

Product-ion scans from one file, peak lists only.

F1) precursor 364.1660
314.166;4
313.167;23
312.160;100
